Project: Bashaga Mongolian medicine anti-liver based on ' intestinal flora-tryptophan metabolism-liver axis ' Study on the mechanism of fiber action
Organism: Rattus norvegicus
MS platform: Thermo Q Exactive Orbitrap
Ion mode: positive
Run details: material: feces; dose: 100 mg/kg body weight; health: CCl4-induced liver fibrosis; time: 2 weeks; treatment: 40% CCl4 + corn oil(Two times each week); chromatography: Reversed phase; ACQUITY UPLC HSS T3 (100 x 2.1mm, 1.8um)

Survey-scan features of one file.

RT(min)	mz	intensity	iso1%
9.13	398.220	2.0e6	-
9.13	149.096	1.3e6	-
9.13	213.185	1.2e6	-
9.13	199.169	1.2e6	-
9.13	205.195	1.1e6	-
9.13	153.127	1.1e6	-
9.13	541.334	1.0e6	34
9.13	181.159	9.9e5	-
9.13	167.143	9.9e5	-
9.13	185.154	9.6e5	-
9.13	209.190	9.3e5	-
9.13	439.246	8.9e5	-
9.13	301.273	6.2e5	-
9.13	584.398	6.1e5	-
9.13	520.372	5.3e5	-
9.13	107.086	4.8e5	-
9.13	503.371	4.6e5	-
9.13	261.221	4.2e5	-
9.13	255.232	4.0e5	-
9.13	267.268	3.5e5	-
9.13	219.211	3.5e5	-
9.13	326.269	2.9e5	-
9.13	163.112	2.7e5	-
9.13	183.138	2.3e5	-
9.13	436.339	2.2e5	-
9.13	140.985	2.1e5	-
9.17	249.185	2.4e6	-
9.17	515.278	2.3e6	-
9.17	263.200	2.2e6	-
9.17	135.117	2.1e6	13
9.17	209.154	1.8e6	-
9.17	442.363	1.7e6	-
9.17	625.407	1.5e6	-
9.17	245.226	1.5e6	-
9.17	223.169	1.4e6	-
9.17	205.159	1.4e6	-
9.17	277.216	1.3e6	-
9.17	195.138	1.3e6	-
9.17	457.331	1.1e6	37
9.17	187.148	9.5e5	-
9.17	259.205	8.5e5	-
9.17	303.232	7.6e5	-
9.17	503.334	7.2e5	38
9.17	237.185	7.2e5	-
9.17	337.285	6.6e5	-
9.17	647.449	6.6e5	-
9.17	231.211	6.4e5	-
9.17	123.117	6.3e5	-
9.17	181.122	5.4e5	-
9.17	145.101	5.2e5	-
9.17	487.340	5.2e5	-
9.17	529.351	5.0e5	-
9.17	523.323	5.0e5	-
9.17	221.153	4.9e5	-
9.17	173.133	4.9e5	-
9.17	137.132	4.9e5	-
9.17	177.127	4.7e5	-
9.17	151.112	4.6e5	-
9.17	191.143	4.6e5	-
9.17	289.216	4.6e5	-
9.17	515.335	4.3e5	-
9.17	645.433	4.1e5	-
9.17	275.200	4.0e5	-
9.17	227.179	3.9e5	-
9.17	557.381	3.8e5	-
9.17	476.345	3.6e5	-
9.17	221.190	3.6e5	-
9.17	174.957	3.4e5	-
9.17	505.350	3.4e5	-
9.17	327.268	3.4e5	-
9.17	639.482	3.2e5	-
9.17	241.195	2.9e5	-
9.17	495.308	2.6e5	-
9.17	575.392	2.5e5	-
9.17	213.164	2.3e5	-
9.17	199.148	2.3e5	-
9.17	226.012	2.1e5	-
9.20	443.316	2.0e6	32
9.20	513.355	8.4e5	43
9.20	201.164	7.3e5	-
9.20	453.298	7.2e5	-
9.20	285.242	6.9e5	-
9.20	159.117	5.4e5	-
9.20	419.352	4.1e5	-
9.20	692.456	3.2e5	-
9.20	603.423	2.5e5	-
9.20	204.183	2.1e5	-
9.20	217.159	2.1e5	-
9.20	141.959	2.0e5	-
9.24	445.258	2.6e6	-
9.24	423.326	2.0e6	35
9.24	413.305	9.9e5	21
9.24	447.347	6.2e5	-
9.24	247.169	3.9e5	-
9.24	251.200	3.2e5	-
9.24	283.242	3.0e5	-
9.24	590.308	2.9e5	-
9.24	306.279	2.7e5	-
9.24	416.325	2.1e5	-
9.24	661.461	2.0e5	-
9.28	450.357	2.4e6	29
9.28	353.267	1.8e6	-
9.28	328.303	1.4e6	18
9.28	469.329	1.2e6	-
9.28	397.310	1.1e6	29
9.28	454.374	8.7e5	-
9.28	644.457	4.7e5	-
9.28	349.273	3.5e5	-
9.28	507.368	2.2e5	-
9.31	467.313	2.7e6	30
9.31	199.169	2.7e6	-
9.31	227.200	2.6e6	-
9.31	482.324	2.6e6	24
9.31	181.159	2.5e6	-
9.31	345.237	2.5e6	-
9.31	185.154	2.4e6	-
9.31	209.190	2.4e6	-
9.31	171.138	2.3e6	-
9.31	191.179	2.2e6	13
9.31	396.219	2.1e6	25
9.31	167.143	2.0e6	-
9.31	153.127	2.0e6	-
9.31	396.204	1.9e6	-
9.31	427.321	1.9e6	32
9.31	139.112	1.9e6	-
9.31	157.122	1.8e6	-
9.31	118.065	1.8e6	-
9.31	143.107	1.5e6	-
9.31	121.101	1.4e6	-
9.31	223.205	1.2e6	-
9.31	241.216	1.1e6	-
9.31	515.371	1.1e6	37
9.31	125.096	1.1e6	-
9.31	481.292	1.0e6	26
9.31	437.221	8.7e5	-
9.31	129.091	8.4e5	-
9.31	524.371	7.8e5	-
9.31	165.164	4.8e5	-
9.31	151.148	4.7e5	-
9.31	402.212	4.6e5	-
9.31	111.081	4.5e5	-
9.31	115.076	4.4e5	-
9.31	307.227	4.3e5	-
9.31	498.145	4.2e5	-
9.31	393.320	3.2e5	-
9.31	206.198	1.9e5	-
9.35	396.347	2.4e6	-
9.35	697.521	9.4e5	-
9.35	372.289	8.9e5	-
9.35	349.295	8.7e5	-
9.35	305.268	5.8e5	-
9.35	366.321	4.0e5	-
9.35	595.420	3.3e5	-
9.35	433.293	2.6e5	-
9.35	371.258	2.0e5	-
9.38	437.342	2.6e6	26
9.38	485.360	1.9e6	38
9.38	556.405	1.1e6	-
9.38	405.299	9.1e5	24
9.38	405.351	9.0e5	-
9.38	473.362	8.9e5	-
9.38	363.304	5.9e5	-
9.38	591.316	3.8e5	-
9.38	110.522	3.5e5	-
9.38	586.417	3.5e5	-
9.38	492.377	2.7e5	-
9.38	471.309	2.4e5	-
9.38	271.263	2.3e5	-
9.38	365.320	2.2e5	-
9.38	430.376	2.0e5	-
9.38	498.325	2.0e5	-
9.42	189.164	1.8e6	-
9.42	457.292	1.5e6	-
9.42	203.143	1.4e6	-
9.42	219.174	1.1e6	-
9.42	175.148	1.1e6	-
9.42	217.195	9.5e5	-
9.42	231.174	9.0e5	-
9.42	417.300	7.9e5	-
9.42	259.205	7.6e5	-
9.42	133.101	7.2e5	-
9.42	375.289	7.0e5	-
9.42	200.228	6.4e5	-
9.42	551.394	6.2e5	64
9.42	207.174	5.8e5	-
9.42	193.159	5.7e5	-
9.42	177.127	4.7e5	-
9.42	159.117	4.6e5	-
9.42	491.373	4.3e5	-
9.42	465.297	3.9e5	-
9.42	217.159	3.5e5	-
9.42	510.451	3.2e5	-
9.46	607.454	2.0e6	-
9.46	347.294	1.7e6	25
9.46	385.310	1.7e6	-
9.46	512.379	1.5e6	30
9.46	245.190	1.2e6	-
9.46	437.303	1.2e6	-
9.46	531.366	9.7e5	31
9.46	165.091	8.7e5	-
